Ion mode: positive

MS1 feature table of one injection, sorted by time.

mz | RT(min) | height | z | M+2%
743.180 | 4.06 | 3.6e4 | 2 | -
500.634 | 4.06 | 3.5e4 | - | -
593.741 | 4.06 | 3.4e4 | - | -
609.748 | 4.06 | 3.2e4 | - | -
741.676 | 4.06 | 3.0e4 | 2 | -
495.970 | 4.06 | 2.9e4 | - | -
500.463 | 4.06 | 2.9e4 | - | -
498.808 | 4.06 | 2.6e4 | - | -
593.338 | 4.06 | 2.3e4 | - | -
491.469 | 4.06 | 2.1e4 | - | -
605.964 | 4.06 | 8.8e4 | - | -
599.375 | 4.06 | 8.4e4 | - | -
751.449 | 4.06 | 8.2e4 | 2 | -
592.967 | 4.06 | 7.1e4 | - | -
589.564 | 4.06 | 6.9e4 | - | -
503.308 | 4.06 | 6.3e4 | 3 | -
994.263 | 4.06 | 6.0e4 | 3 | -
507.142 | 4.06 | 5.3e4 | - | -
606.146 | 4.06 | 5.2e4 | - | -
506.313 | 4.06 | 4.8e4 | - | -
610.146 | 4.06 | 4.4e4 | - | -
745.213 | 4.06 | 4.2e4 | - | -
606.347 | 4.06 | 4.1e4 | - | -
741.926 | 4.06 | 3.8e4 | - | -
608.945 | 4.06 | 3.8e4 | - | -
605.546 | 4.06 | 3.8e4 | - | -
601.142 | 4.06 | 3.4e4 | - | -
752.934 | 4.06 | 3.2e4 | - | -
745.459 | 4.06 | 3.0e4 | - | -
609.945 | 4.06 | 3.0e4 | - | -
754.436 | 4.06 | 3.0e4 | - | -
746.432 | 4.06 | 2.7e4 | - | -
498.635 | 4.06 | 2.3e4 | 3 | -
987.601 | 4.06 | 2.1e4 | - | -
762.711 | 4.07 | 9.0e4 | - | -
761.966 | 4.07 | 8.7e4 | 1 | -
601.771 | 4.07 | 8.0e4 | - | -
608.180 | 4.07 | 6.9e4 | - | -
511.643 | 4.07 | 6.0e4 | - | -
605.743 | 4.07 | 5.3e4 | - | -
755.965 | 4.07 | 5.3e4 | - | -
514.310 | 4.07 | 5.2e4 | 3 | -
736.444 | 4.07 | 4.7e4 | - | -
617.754 | 4.07 | 4.6e4 | - | -
506.145 | 4.07 | 4.4e4 | - | -
507.805 | 4.07 | 3.4e4 | - | -
510.993 | 4.07 | 3.3e4 | - | -
602.544 | 4.07 | 3.3e4 | - | -
504.308 | 4.07 | 3.1e4 | - | -
752.684 | 4.07 | 3.1e4 | - | -
616.751 | 4.07 | 3.0e4 | - | -
615.349 | 4.07 | 2.9e4 | - | -
616.555 | 4.07 | 2.8e4 | - | -
491.304 | 4.07 | 2.4e4 | - | -
754.183 | 4.07 | 2.1e4 | - | -
692.922 | 4.07 | 2.0e4 | - | -
603.578 | 4.07 | 9.0e4 | - | -
521.819 | 4.07 | 8.9e4 | 3 | -
614.770 | 4.07 | 8.4e4 | - | -
513.651 | 4.07 | 8.0e4 | - | -
744.959 | 4.07 | 7.4e4 | - | -
612.382 | 4.07 | 7.2e4 | - | -
616.980 | 4.07 | 7.0e4 | - | -
762.458 | 4.07 | 6.9e4 | 2 | -
510.818 | 4.07 | 5.9e4 | - | -
513.483 | 4.07 | 5.8e4 | 3 | -
510.643 | 4.07 | 5.5e4 | - | -
614.350 | 4.07 | 4.4e4 | - | -
767.227 | 4.07 | 4.1e4 | - | -
520.163 | 4.07 | 4.1e4 | - | -
511.813 | 4.07 | 3.6e4 | - | -
615.151 | 4.07 | 3.5e4 | - | -
511.471 | 4.07 | 3.4e4 | - | -
625.558 | 4.07 | 2.8e4 | - | -
618.750 | 4.07 | 2.6e4 | - | -
611.345 | 4.07 | 2.3e4 | - | -
606.972 | 4.08 | 8.6e4 | - | -
773.718 | 4.08 | 8.2e4 | - | -
518.151 | 4.08 | 8.2e4 | - | -
521.645 | 4.08 | 7.2e4 | - | -
520.820 | 4.08 | 7.1e4 | 3 | -
766.972 | 4.08 | 7.0e4 | - | -
522.647 | 4.08 | 7.0e4 | - | -
773.466 | 4.08 | 6.6e4 | 2 | -
517.986 | 4.08 | 6.5e4 | 3 | -
607.173 | 4.08 | 6.2e4 | - | -
610.575 | 4.08 | 6.2e4 | - | -
518.980 | 4.08 | 5.8e4 | - | -
503.314 | 4.08 | 5.6e4 | - | -
626.561 | 4.08 | 4.9e4 | 1 | -
527.672 | 4.08 | 4.4e4 | 3 | -
518.811 | 4.08 | 4.2e4 | 3 | -
768.465 | 4.08 | 3.4e4 | - | -
615.552 | 4.08 | 3.2e4 | - | -
521.478 | 4.08 | 3.0e4 | - | -
517.325 | 4.08 | 3.0e4 | - | -
774.947 | 4.08 | 2.5e4 | - | -
526.318 | 4.08 | 8.8e4 | - | -
615.778 | 4.08 | 8.5e4 | - | -
625.791 | 4.08 | 8.2e4 | - | -
